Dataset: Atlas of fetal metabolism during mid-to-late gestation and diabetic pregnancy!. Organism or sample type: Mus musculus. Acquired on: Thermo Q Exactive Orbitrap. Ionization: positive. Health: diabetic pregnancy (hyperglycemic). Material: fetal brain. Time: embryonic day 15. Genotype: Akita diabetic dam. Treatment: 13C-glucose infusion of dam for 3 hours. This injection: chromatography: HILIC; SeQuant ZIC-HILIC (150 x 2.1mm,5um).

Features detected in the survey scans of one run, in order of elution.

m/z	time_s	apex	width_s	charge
245.0883	526	2.3e4	19	-
523.0839	526	2.3e4	16	-
205.0212	526	1.9e4	16	-
262.0249	526	1.9e4	16	-
335.1013	526	1.5e4	13	-
276.1537	529	1.9e5	19	1
446.0438	529	1.4e5	19	-
142.0435	529	1.3e5	35	-
250.0493	529	7.5e4	51	-
343.0100	529	7.4e4	22	-
367.1623	529	6.4e4	22	-
156.0690	529	5.6e4	28	-
349.0522	529	4.7e4	16	-
232.1390	529	4.0e4	16	-
142.0148	529	3.6e4	25	-
423.1804	529	2.7e4	152	-
179.9812	529	2.6e4	32	-
353.1897	529	2.4e4	13	-
263.1220	529	1.6e4	16	-
271.1035	529	1.6e4	28	-
223.0734	533	1.8e5	25	1
156.0534	533	5.2e4	41	-
156.1278	533	3.6e4	32	-
156.1015	533	3.0e4	69	-
219.1327	533	2.2e4	22	-
409.1194	533	2.2e4	12	-
247.1386	533	2.1e4	13	-
136.0961	533	1.9e4	22	-
243.1358	533	1.6e4	47	-
335.0715	536	1.2e5	19	-
228.0602	536	8.8e4	25	-
144.9814	536	8.1e4	261	-
212.1757	536	5.8e4	47	-
188.1747	536	4.7e4	139	-
214.0134	536	4.4e4	35	-
262.1375	536	3.2e4	16	-
476.0903	536	3.2e4	13	-
465.0755	536	2.8e4	16	-
209.0581	536	2.3e4	25	-
219.0599	539	1.1e5	22	-
248.0860	539	6.0e4	25	-
158.0802	539	5.3e4	130	-
543.0719	539	5.3e4	16	-
422.9758	539	4.6e4	13	-
156.0831	539	4.3e4	38	-
522.1996	539	2.8e4	29	-
236.0753	539	1.9e4	19	-
173.0911	539	1.6e4	29	-
212.1271	542	2.2e5	114	1
389.1294	542	1.2e5	22	1
304.0773	542	1.1e5	19	-
205.0808	542	1.1e5	19	-
233.1117	542	6.6e4	16	-
306.0912	542	5.9e4	35	-
241.0416	542	5.6e4	19	-
88.1122	542	5.5e4	22	-
299.9681	542	4.5e4	19	-
294.0801	542	4.4e4	22	-
186.1591	542	3.3e4	22	-
261.9836	542	2.5e4	19	-
220.0804	542	2.2e4	25	-
617.8195	542	2.2e4	57	-
190.1177	542	2.1e4	13	-
329.1545	542	1.7e4	16	-
297.1554	542	1.5e4	44	-
276.0718	542	1.4e4	29	-
219.0253	545	2.4e5	19	-
308.0891	545	2.2e5	60	1
324.0570	545	2.1e5	25	1
190.1064	545	2.1e5	355	-
402.0537	545	2.0e5	22	1
266.0854	545	1.9e5	19	1
265.1377	545	1.8e5	16	-
588.0832	545	1.5e5	16	-
133.0602	545	1.1e5	29	-
784.1539	545	1.1e5	22	1
150.0664	545	6.9e4	25	-
333.0841	545	5.8e4	57	-
212.0142	545	5.4e4	13	-
288.0665	545	5.3e4	13	-
279.6844	545	4.8e4	25	-
212.1105	545	4.3e4	95	-
562.1514	545	3.7e4	16	-
207.0045	545	3.7e4	16	-
109.0283	545	3.5e4	16	-
379.9338	545	3.1e4	16	-
285.1193	545	2.8e4	22	-
157.0963	545	2.4e4	174	-
330.0733	545	2.3e4	13	-
346.0388	545	2.2e4	13	-
457.9235	545	1.8e4	13	-
301.0689	545	1.7e4	19	-
247.0464	545	1.5e4	13	-
284.1322	545	1.5e4	19	-
116.0104	545	1.3e4	16	-
177.0538	545	1.3e4	38	-
122.0960	545	1.3e4	22	-
104.0422	545	1.3e4	105	-
242.1565	545	9.9e3	25	-
293.1436	548	1.8e5	19	1
